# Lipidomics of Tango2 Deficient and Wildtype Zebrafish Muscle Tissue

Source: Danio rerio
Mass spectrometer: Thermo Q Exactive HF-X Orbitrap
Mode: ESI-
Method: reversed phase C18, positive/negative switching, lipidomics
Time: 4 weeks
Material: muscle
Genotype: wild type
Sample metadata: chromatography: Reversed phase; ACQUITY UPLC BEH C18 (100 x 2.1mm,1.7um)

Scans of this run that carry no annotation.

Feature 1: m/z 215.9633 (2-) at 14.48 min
mz,intensity
60.5868,5
61.9876,3
108.5250,3
125.8725,100
126.8808,9
156.8941,4
157.8625,29
170.3950,3
170.8704,5
172.9930,9
180.3788,3
184.8583,6
195.9919,3
219.0748,13

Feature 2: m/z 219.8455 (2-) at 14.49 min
mz,intensity
129.8663,1
159.8933,1
160.8417,9
184.8756,1
201.8349,1
201.8788,1
202.8879,1
219.8455,100
237.8568,1

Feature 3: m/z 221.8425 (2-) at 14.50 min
mz,intensity
60.7835,1
118.8988,1
121.0285,1
141.8674,1
147.9022,1
154.9925,1
162.8387,10
176.8367,5
177.0341,1
177.9125,1
186.8724,1
202.8871,1
203.8319,3
203.8756,1
204.8830,1
215.7685,4
219.8457,1
221.8425,100

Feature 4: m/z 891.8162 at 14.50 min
mz,intensity
295.7451,57
445.8976,64
701.7529,100
739.3845,61

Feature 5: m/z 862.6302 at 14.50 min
mz,intensity
60.9380,100
213.0147,96
278.7740,35
571.1869,45
701.6689,84

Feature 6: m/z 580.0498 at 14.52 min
mz,intensity
118.9909,1
140.0087,1
218.1291,3
301.6986,1
309.9399,1
347.0316,1
367.0354,8
456.1898,1
491.0432,1
559.0369,1
560.0412,2
580.0501,100

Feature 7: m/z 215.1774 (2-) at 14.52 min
mz,intensity
60.9432,9
61.9875,6
116.9952,8
125.8724,100
126.8804,7
127.8703,5
128.9956,11
153.1279,8
157.8625,28
159.0423,8
166.9925,34
167.0091,8
171.1026,6
175.0008,6
182.8598,55
194.9879,48
195.0068,13
197.1182,9

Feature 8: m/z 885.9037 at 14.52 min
mz,intensity
233.7756,27
369.2485,29
651.3069,34
710.5881,100
885.8975,79

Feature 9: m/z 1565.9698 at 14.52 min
mz,intensity
301.6530,100
666.3734,35
710.6277,58
710.7726,75
736.2896,32

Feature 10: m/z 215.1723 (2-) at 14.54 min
mz,intensity
60.9455,11
60.9486,6
116.9950,10
125.0965,5
125.8726,100
126.8808,7
128.9953,18
153.1275,9
157.8625,28
159.0421,14
166.9929,36
167.0080,7
171.1023,7
175.0020,5
182.8600,62
194.9878,50
195.0070,14
197.1187,6

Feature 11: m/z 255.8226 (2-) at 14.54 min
mz,intensity
112.9848,1
201.8346,2
217.8497,2
219.8455,100
255.8230,2

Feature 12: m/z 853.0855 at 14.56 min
mz,intensity
60.9377,17
60.9414,28
105.0605,18
214.1284,20
247.9511,21
613.5837,19
702.3943,34
849.1567,23
853.0851,100

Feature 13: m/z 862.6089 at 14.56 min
mz,intensity
60.9407,59
60.9438,47
84.0351,30
213.0149,66
301.7056,100
448.9682,32
482.5289,44
702.2006,59

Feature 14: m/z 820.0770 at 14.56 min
mz,intensity
60.9413,34
60.9443,22
702.3513,26
758.1942,15
820.0715,100

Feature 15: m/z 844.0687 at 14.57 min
mz,intensity
60.9376,64
60.9407,55
127.1144,35
133.1539,34
175.8161,31
177.8664,27
206.7996,30
301.7029,100
468.9002,30
702.3708,68
844.0607,34

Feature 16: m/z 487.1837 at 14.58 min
mz,intensity
60.9466,8
63.9762,3
73.0397,74
85.0398,5
173.0579,9
215.0386,35
215.0650,13
259.1068,100
289.3622,3
426.9872,3
466.9944,4
487.1831,65

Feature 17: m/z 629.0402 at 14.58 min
mz,intensity
219.0934,6
245.2887,1
286.3197,2
609.0298,2
629.0400,100

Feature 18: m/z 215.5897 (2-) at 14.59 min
mz,intensity
59.0129,4
60.9425,7
61.9873,3
116.9951,5
122.8939,4
125.8725,100
126.8802,7
128.9949,7
157.8627,27
159.0423,5
166.9932,13
170.8723,4
171.1027,4
182.8592,11
194.9882,23
195.0067,5
197.1180,6
201.8653,4

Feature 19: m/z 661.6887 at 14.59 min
mz,intensity
60.9454,7
60.9486,12
91.0524,7
310.1959,6
327.2676,6
661.6868,100

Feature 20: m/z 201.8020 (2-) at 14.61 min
mz,intensity
141.8676,2
159.8778,1
159.8931,6
164.8357,100
166.8327,31
201.8019,89
219.8455,2

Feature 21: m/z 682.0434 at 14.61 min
mz,intensity
51.9678,4
143.0106,24
213.0148,40
215.9320,38
229.0082,6
239.0115,7
453.0338,100
650.0498,6
682.0419,54

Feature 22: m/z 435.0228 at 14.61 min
mz,intensity
233.0078,1
327.0083,3
347.0102,2
367.0211,1
374.9880,1
394.9951,1
415.0240,2
435.0234,100

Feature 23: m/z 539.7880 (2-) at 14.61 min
mz,intensity
60.9422,41
80.6203,16
85.8608,16
87.1586,15
102.9480,36
103.1797,17
118.9431,26
146.9379,100
162.9340,19
174.8778,40
187.9415,63
190.9287,51
218.8691,29
226.5780,14
236.8793,32
280.8710,54
289.0161,18
301.6538,26

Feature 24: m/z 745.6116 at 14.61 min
mz,intensity
60.9394,100
204.0025,32
281.2490,62
562.9942,35
563.1172,30
650.4327,33
702.4450,56

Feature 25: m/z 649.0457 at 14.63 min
mz,intensity
60.9464,2
213.0154,3
301.3459,1
347.0135,2
369.1992,1
387.0283,2
434.0301,2
435.0227,20
580.0587,2
629.0422,3
649.0460,100

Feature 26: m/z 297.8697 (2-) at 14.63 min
mz,intensity
60.5906,2
125.8725,3
134.8939,10
136.8916,4
183.0119,2
210.8930,2
219.0130,6
219.8454,40
220.8533,2
228.9031,4
242.9188,5
246.8693,19
257.9992,2
259.8976,3
260.8853,25
261.8927,100
279.8571,2
297.8705,3

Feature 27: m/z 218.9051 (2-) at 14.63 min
mz,intensity
60.6674,20
61.9872,19
132.9894,22
135.0242,10
154.9917,20
160.8414,77
170.9867,33
172.8839,12
174.9895,100
178.9930,48
179.0080,11
190.9923,26
198.9827,48
198.9990,51
201.8350,37
201.8800,24
202.8859,16
217.1065,61

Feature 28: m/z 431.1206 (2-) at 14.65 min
mz,intensity
60.9436,3
125.0972,3
143.0496,5
171.0561,7
173.0581,47
187.0986,3
199.0375,70
215.9112,3
215.9407,11
215.9768,13
231.0102,6
231.0752,100
231.1010,5
301.6564,5
350.9858,4
390.9958,10
411.0042,12
431.1151,22

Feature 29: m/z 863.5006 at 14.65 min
mz,intensity
60.9413,36
60.9442,48
115.9148,32
149.8253,33
213.0147,100
301.7065,61
435.0248,43
702.2257,53
765.4459,32

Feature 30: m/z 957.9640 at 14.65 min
mz,intensity
123.0326,19
140.0298,17
185.7990,17
221.2194,21
290.3638,19
517.8067,19
717.5253,18
741.3525,19
897.7611,22
957.9510,100

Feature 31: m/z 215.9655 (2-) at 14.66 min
mz,intensity
50.7805,3
54.6070,3
55.6088,3
60.5866,5
61.9873,8
77.4533,3
77.9014,3
89.0087,3
101.4751,3
125.8725,100
126.8801,7
127.8684,4
157.8630,28
172.9919,16
184.8582,6
219.0548,6
219.0809,11

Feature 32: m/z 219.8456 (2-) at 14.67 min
mz,intensity
60.7821,1
129.8663,1
159.8936,1
160.8416,10
174.8412,1
184.8766,1
201.8342,1
201.8798,1
202.8870,1
215.7704,3
219.8455,100

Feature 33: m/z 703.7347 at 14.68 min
mz,intensity
62.0337,6
104.0460,5
218.7671,7
464.6784,6
703.7357,100

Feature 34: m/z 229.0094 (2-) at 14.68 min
mz,intensity
60.9472,2
80.9158,31
99.9248,8
100.9250,8
125.8722,2
140.9951,1
142.9922,1
161.0021,1
178.9923,2
180.9914,2
181.0075,2
182.8282,2
188.9969,4
204.8842,3
209.0030,5
229.0100,100
246.8082,1
247.8058,1

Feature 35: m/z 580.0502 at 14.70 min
mz,intensity
146.1354,1
160.8424,1
168.9311,1
218.1125,2
218.1383,2
367.0355,8
491.0449,2
511.0462,1
518.5412,1
540.0406,1
559.0392,2
560.0453,3
580.0503,100

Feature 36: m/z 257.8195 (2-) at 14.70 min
mz,intensity
203.8319,1
219.1019,2
219.8456,45
221.8425,100
257.8195,2

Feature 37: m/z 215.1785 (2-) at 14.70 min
mz,intensity
60.9406,5
60.9438,11
78.9181,6
116.9951,11
122.8936,6
125.8725,100
126.8802,6
128.9952,19
153.1288,8
157.8630,23
159.0419,11
164.9960,8
166.9924,33
175.0009,6
182.8593,60
194.9876,62
195.0064,11
197.1185,8

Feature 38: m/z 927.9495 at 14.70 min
mz,intensity
80.0879,14
130.1090,14
133.9809,16
175.1149,15
218.9365,45
271.0920,15
850.7997,16
852.4506,17
927.9486,100

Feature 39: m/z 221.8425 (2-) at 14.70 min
mz,intensity
99.9249,1
118.8990,1
121.0287,1
147.9013,1
154.9919,1
162.8386,14
176.8366,7
176.9054,1
177.0341,1
177.9128,1
186.8733,1
202.8878,1
203.8318,2
203.8746,1
204.8830,1
218.9049,1
219.8449,1
221.8425,100

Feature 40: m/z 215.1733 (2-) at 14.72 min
mz,intensity
59.0130,8
60.6191,7
116.9952,10
122.8932,10
125.8723,100
126.8811,9
128.9953,16
157.8624,34
159.0417,14
166.9920,34
171.1020,9
175.0011,9
182.8599,86
194.9872,63
195.0066,17
197.1177,10
218.1505,24
218.1756,11

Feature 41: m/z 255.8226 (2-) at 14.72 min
mz,intensity
112.9848,2
201.8345,2
217.8499,2
219.8454,100
255.8227,2

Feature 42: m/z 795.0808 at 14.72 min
mz,intensity
60.9372,39
60.9403,58
180.1911,28
213.0139,35
221.2533,33
260.2384,34
698.0724,34
701.8392,66
795.0795,100

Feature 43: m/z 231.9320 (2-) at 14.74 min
mz,intensity
84.9376,21
99.9249,87
100.9327,35
113.9409,8
115.9198,65
116.9277,50
127.8696,21
129.9356,30
142.9436,27
143.9515,48
144.9227,26
147.9461,14
157.9308,10
159.8593,6
175.9415,100
186.9339,45
187.9416,68
218.9235,13

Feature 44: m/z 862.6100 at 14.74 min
mz,intensity
60.9423,100
204.7583,41
213.0145,97
257.0765,48
325.3371,41
367.2277,41
386.1145,46
595.6124,40
661.9641,44
702.2819,55

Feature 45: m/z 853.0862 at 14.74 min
mz,intensity
60.9407,39
60.9439,36
117.9601,19
126.9875,19
301.7049,42
428.6762,20
702.1994,29
853.0918,100

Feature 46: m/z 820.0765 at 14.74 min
mz,intensity
60.9431,46
131.9444,14
175.0653,15
702.3234,21
820.0801,100

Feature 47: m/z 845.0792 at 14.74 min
mz,intensity
60.9388,75
79.0265,28
110.0855,27
221.1810,27
301.7096,50
702.3616,52
845.0704,100

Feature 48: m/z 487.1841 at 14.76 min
mz,intensity
54.0114,3
60.9455,7
73.0397,66
85.0395,5
173.0579,10
215.0341,19
215.0609,23
257.8125,3
259.1067,100
265.7839,3
426.9936,3
446.9872,3
487.1830,67

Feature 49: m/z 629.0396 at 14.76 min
mz,intensity
60.9412,3
60.9445,3
75.9635,1
199.9661,1
201.2495,1
214.9622,1
214.9906,2
215.0200,9
215.0564,8
215.0849,2
215.1957,1
461.0005,1
609.0259,2
629.0394,100

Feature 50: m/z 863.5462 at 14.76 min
mz,intensity
213.0144,92
219.0029,100
367.0199,26
435.0225,37
496.5577,25
591.3152,25

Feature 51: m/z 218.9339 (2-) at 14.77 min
mz,intensity
60.9423,24
61.9873,14
64.5711,11
132.9897,14
154.9920,14
158.8931,10
160.8415,100
170.9868,25
172.8817,11
174.9897,80
175.0371,30
178.9928,50
190.9926,25
198.9811,49
199.0006,46
201.8347,37
201.8795,15
202.8875,13

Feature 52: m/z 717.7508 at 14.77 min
mz,intensity
60.9364,9
60.9395,12
71.0245,6
193.8653,7
224.9455,7
255.2322,8
288.2678,6
383.9904,7
701.1808,12
717.7511,100

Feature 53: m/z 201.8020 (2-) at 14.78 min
mz,intensity
141.8675,2
159.8932,9
164.8357,100
166.8327,30
201.8019,83
219.8457,2

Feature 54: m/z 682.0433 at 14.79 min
mz,intensity
60.9426,8
103.8677,4
143.0101,18
190.8866,4
213.0149,34
229.0096,5
239.0117,5
453.0329,100
650.0560,9
682.0426,56

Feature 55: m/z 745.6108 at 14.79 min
mz,intensity
60.8564,36
79.4536,11
156.9132,13
215.3164,67
215.3434,100
289.8170,12
362.8893,13

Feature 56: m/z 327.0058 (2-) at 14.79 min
mz,intensity
60.6735,2
72.1281,2
86.7411,2
121.1538,2
156.3532,2
171.7616,2
185.0061,2
199.8512,4
215.4577,2
217.0102,12
240.9889,2
265.3965,2
278.9864,3
286.9899,11
307.0016,23
309.2437,2
327.0061,100
348.2295,2

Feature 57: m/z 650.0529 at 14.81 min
mz,intensity
60.9464,6
60.9494,4
213.0146,16
301.7095,7
367.0255,4
435.0248,8
436.0275,8
447.0107,3
630.0477,3
650.0509,100

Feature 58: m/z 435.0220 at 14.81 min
mz,intensity
60.9481,1
307.0029,1
327.0069,2
347.0130,2
367.0204,1
395.0124,1
415.0201,2
435.0233,100

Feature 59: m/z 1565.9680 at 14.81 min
mz,intensity
118.3529,29
142.9923,38
164.3673,33
210.2107,32
213.8308,30
296.9268,37
649.1845,34
709.1446,100
867.1273,35
1379.6101,44

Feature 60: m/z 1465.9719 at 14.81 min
mz,intensity
374.4105,27
437.7686,30
513.5630,33
709.1241,100
967.8586,35
